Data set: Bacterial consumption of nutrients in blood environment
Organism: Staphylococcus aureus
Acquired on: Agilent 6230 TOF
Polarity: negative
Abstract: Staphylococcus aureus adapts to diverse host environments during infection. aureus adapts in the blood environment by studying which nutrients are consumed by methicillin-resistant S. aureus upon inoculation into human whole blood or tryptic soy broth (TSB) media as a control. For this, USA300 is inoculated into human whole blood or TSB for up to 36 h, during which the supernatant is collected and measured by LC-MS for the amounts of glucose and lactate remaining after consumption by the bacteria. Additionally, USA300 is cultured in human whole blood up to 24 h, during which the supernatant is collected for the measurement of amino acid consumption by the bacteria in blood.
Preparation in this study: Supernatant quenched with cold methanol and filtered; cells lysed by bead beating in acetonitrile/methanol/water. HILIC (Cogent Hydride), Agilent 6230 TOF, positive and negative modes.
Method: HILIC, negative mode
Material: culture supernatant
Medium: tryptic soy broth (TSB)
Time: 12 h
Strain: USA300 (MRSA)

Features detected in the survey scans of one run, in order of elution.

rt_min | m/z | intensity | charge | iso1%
3.24 | 216.038 | 7.7e3 | - | -
3.24 | 256.060 | 7.3e3 | - | -
3.24 | 274.886 | 7.1e3 | - | -
3.24 | 510.170 | 6.2e3 | - | -
3.24 | 909.468 | 6.1e3 | - | -
3.24 | 479.162 | 5.6e3 | - | -
3.25 | 217.030 | 3.1e4 | 1 | 13
3.25 | 751.362 | 2.9e4 | 1 | 43
3.25 | 327.128 | 2.6e4 | - | -
3.25 | 478.168 | 1.4e4 | - | -
3.25 | 124.954 | 1.3e4 | - | -
3.25 | 229.042 | 1.1e4 | - | -
3.25 | 1060.567 | 1.1e4 | 1 | 68
3.25 | 469.202 | 9.7e3 | - | -
3.25 | 448.158 | 8.6e3 | - | -
3.25 | 969.297 | 7.3e3 | - | -
3.25 | 403.139 | 5.3e3 | - | -
3.27 | 417.082 | 1.2e4 | - | -
3.27 | 225.059 | 1.2e4 | - | -
3.27 | 505.181 | 1.2e4 | - | -
3.27 | 313.114 | 8.1e3 | - | -
3.27 | 559.132 | 7.5e3 | - | -
3.27 | 502.182 | 5.5e3 | - | -
3.27 | 514.804 | 5.4e3 | - | -
3.29 | 226.038 | 3.3e4 | - | -
3.29 | 373.134 | 1.4e4 | - | -
3.29 | 391.126 | 1.4e4 | - | -
3.29 | 260.085 | 1.3e4 | - | -
3.29 | 427.091 | 1.2e4 | - | -
3.29 | 317.110 | 8.4e3 | - | -
3.29 | 273.053 | 6.8e3 | - | -
3.29 | 243.057 | 6.1e3 | - | -
3.29 | 773.342 | 6.0e3 | - | -
3.29 | 593.166 | 5.7e3 | - | -
3.29 | 507.173 | 5.3e3 | - | -
3.29 | 313.059 | 5.2e3 | - | -
3.29 | 761.417 | 5.1e3 | - | -
3.30 | 234.988 | 2.6e4 | - | -
3.30 | 389.123 | 2.6e4 | - | -
3.30 | 584.163 | 1.6e4 | - | -
3.30 | 420.159 | 1.5e4 | - | -
3.30 | 512.198 | 1.2e4 | - | -
3.30 | 301.139 | 1.1e4 | - | -
3.30 | 367.092 | 1.0e4 | - | -
3.30 | 567.198 | 8.0e3 | - | -
3.30 | 235.043 | 7.4e3 | - | -
3.32 | 273.106 | 1.4e4 | - | -
3.32 | 242.051 | 1.3e4 | - | -
3.32 | 273.137 | 1.0e4 | - | -
3.32 | 383.115 | 9.3e3 | - | -
3.32 | 484.140 | 6.1e3 | - | -
3.32 | 553.243 | 5.3e3 | - | -
3.32 | 529.208 | 5.2e3 | - | -
3.34 | 371.032 | 2.5e4 | - | -
3.34 | 355.069 | 2.3e4 | - | -
3.34 | 394.067 | 1.6e4 | - | -
3.34 | 390.127 | 1.4e4 | - | -
3.34 | 164.956 | 1.2e4 | - | -
3.34 | 353.142 | 7.3e3 | - | -
3.34 | 397.100 | 7.0e3 | - | -
3.34 | 467.127 | 6.8e3 | - | -
3.34 | 370.024 | 6.8e3 | - | -
3.34 | 353.073 | 6.0e3 | - | -
3.34 | 599.231 | 5.9e3 | - | -
3.34 | 423.145 | 5.6e3 | - | -
3.34 | 583.258 | 5.6e3 | - | -
3.34 | 453.046 | 5.5e3 | - | -
3.35 | 371.078 | 2.3e4 | 1 | 21
3.35 | 303.092 | 1.4e4 | - | -
3.35 | 495.184 | 9.1e3 | - | -
3.35 | 422.157 | 7.0e3 | - | -
3.35 | 334.142 | 6.2e3 | - | -
3.35 | 324.100 | 6.1e3 | - | -
3.35 | 354.123 | 5.6e3 | - | -
3.35 | 297.075 | 5.4e3 | - | -
3.35 | 337.073 | 5.2e3 | - | -
3.35 | 438.144 | 5.1e3 | - | -
3.37 | 587.250 | 1.8e4 | - | -
3.37 | 453.148 | 7.1e3 | - | -
3.37 | 394.845 | 7.0e3 | - | -
3.37 | 496.087 | 5.9e3 | - | -
3.39 | 486.184 | 4.4e4 | 1 | 32
3.39 | 266.073 | 1.9e4 | - | -
3.39 | 289.071 | 1.9e4 | - | -
3.39 | 326.072 | 1.6e4 | - | -
3.39 | 730.254 | 1.1e4 | - | -
3.39 | 366.102 | 1.0e4 | - | -
3.39 | 247.053 | 9.6e3 | - | -
3.39 | 263.073 | 8.6e3 | - | -
3.39 | 360.125 | 8.6e3 | - | -
3.39 | 513.218 | 7.3e3 | - | -
3.39 | 454.130 | 6.1e3 | - | -
3.39 | 396.108 | 5.8e3 | - | -
3.39 | 504.179 | 5.7e3 | - | -
3.39 | 517.221 | 5.4e3 | - | -
3.40 | 321.083 | 1.7e4 | - | -
3.40 | 1021.593 | 7.5e3 | - | -
3.42 | 404.167 | 3.1e4 | - | -
3.42 | 291.089 | 1.7e4 | - | -
3.42 | 394.116 | 1.2e4 | - | -
3.42 | 413.161 | 8.7e3 | - | -
3.42 | 394.168 | 8.4e3 | - | -
3.42 | 574.255 | 8.0e3 | - | -
3.42 | 533.170 | 7.3e3 | - | -
3.42 | 520.197 | 5.3e3 | - | -
3.44 | 351.089 | 3.4e4 | - | -
3.44 | 395.112 | 2.1e4 | - | -
3.44 | 339.085 | 1.3e4 | - | -
3.44 | 499.186 | 1.2e4 | - | -
3.44 | 614.276 | 1.1e4 | - | -
3.44 | 317.108 | 1.1e4 | - | -
3.44 | 413.166 | 1.0e4 | - | -
3.44 | 455.118 | 8.9e3 | - | -
3.44 | 196.031 | 8.5e3 | - | -
3.44 | 421.155 | 8.0e3 | - | -
3.44 | 488.196 | 7.9e3 | - | -
3.44 | 416.143 | 7.6e3 | - | -
3.44 | 232.941 | 5.9e3 | - | -
3.45 | 179.055 | 2.7e4 | - | -
3.45 | 406.170 | 1.4e4 | - | -
3.45 | 349.161 | 1.3e4 | - | -
3.45 | 376.110 | 7.7e3 | - | -
3.45 | 405.164 | 7.6e3 | - | -
3.45 | 529.223 | 5.9e3 | - | -
3.45 | 111.875 | 5.4e3 | - | -
3.45 | 480.155 | 5.2e3 | - | -
3.47 | 341.108 | 2.0e4 | - | -
3.47 | 287.122 | 1.6e4 | - | -
3.47 | 617.243 | 1.0e4 | 1 | 44
3.47 | 308.096 | 7.5e3 | - | -
3.47 | 1021.622 | 7.5e3 | - | -
3.47 | 282.070 | 5.1e3 | - | -
3.49 | 393.118 | 4.0e4 | - | -
3.49 | 573.251 | 2.1e4 | - | -
3.49 | 260.089 | 1.9e4 | - | -
3.49 | 531.165 | 1.6e4 | - | -
3.49 | 375.065 | 1.5e4 | - | -
3.49 | 432.019 | 1.2e4 | - | -
3.49 | 489.977 | 7.3e3 | - | -
3.49 | 551.978 | 6.7e3 | - | -
3.49 | 422.162 | 5.9e3 | - | -
3.49 | 444.239 | 5.8e3 | - | -
3.49 | 504.191 | 5.5e3 | - | -
3.50 | 214.082 | 2.5e4 | - | -
3.50 | 472.174 | 8.9e3 | - | -
3.50 | 300.036 | 8.4e3 | - | -
3.50 | 346.095 | 6.5e3 | - | -
3.50 | 474.190 | 6.0e3 | - | -
3.52 | 328.076 | 1.9e4 | - | -
3.52 | 442.162 | 1.8e4 | - | -
3.52 | 357.127 | 1.3e4 | - | -
3.52 | 452.174 | 8.8e3 | - | -
3.52 | 483.212 | 8.5e3 | - | -
3.52 | 711.258 | 7.5e3 | - | -
3.52 | 278.080 | 7.5e3 | - | -
3.52 | 337.077 | 7.3e3 | - | -
3.52 | 318.049 | 6.6e3 | - | -
3.52 | 285.143 | 5.6e3 | - | -
3.52 | 372.017 | 5.4e3 | - | -
3.54 | 195.049 | 2.1e4 | - | -
3.54 | 319.082 | 2.0e4 | - | -
3.54 | 154.927 | 1.8e4 | - | -
3.54 | 370.020 | 1.4e4 | - | -
3.54 | 537.265 | 1.4e4 | - | -
3.54 | 482.192 | 1.3e4 | - | -
3.54 | 275.067 | 9.3e3 | - | -
3.54 | 816.342 | 9.2e3 | 1 | 49
3.54 | 310.017 | 6.6e3 | - | -
3.54 | 347.122 | 5.7e3 | - | -
3.54 | 333.101 | 5.4e3 | - | -
3.55 | 369.139 | 2.9e4 | - | -
3.55 | 519.197 | 1.3e4 | - | -
3.55 | 367.088 | 1.3e4 | - | -
3.55 | 434.148 | 1.0e4 | - | -
3.55 | 308.022 | 9.9e3 | - | -
3.55 | 987.337 | 9.7e3 | 1 | 44
3.55 | 361.148 | 8.0e3 | - | -
3.55 | 397.169 | 7.5e3 | - | -
3.55 | 299.094 | 7.1e3 | - | -
3.55 | 485.209 | 6.4e3 | - | -
3.55 | 433.164 | 6.1e3 | - | -
3.55 | 651.290 | 5.7e3 | - | -
3.55 | 696.316 | 5.3e3 | - | -
3.57 | 107.991 | 5.5e3 | - | -
3.59 | 155.864 | 2.2e4 | - | -
3.59 | 335.077 | 1.9e4 | - | -
3.59 | 291.082 | 9.2e3 | - | -
3.59 | 436.133 | 8.8e3 | - | -
3.59 | 521.208 | 6.7e3 | - | -
3.59 | 487.204 | 6.7e3 | - | -
3.59 | 557.242 | 6.1e3 | - | -
3.59 | 457.202 | 5.9e3 | - | -
3.60 | 290.075 | 3.4e4 | - | -
3.60 | 815.339 | 2.1e4 | - | -
3.60 | 465.184 | 8.3e3 | - | -
3.60 | 297.095 | 7.8e3 | - | -
3.60 | 305.076 | 6.2e3 | - | -
3.60 | 297.145 | 5.9e3 | - | -
3.62 | 503.201 | 7.7e3 | - | -
3.62 | 428.172 | 5.9e3 | - | -
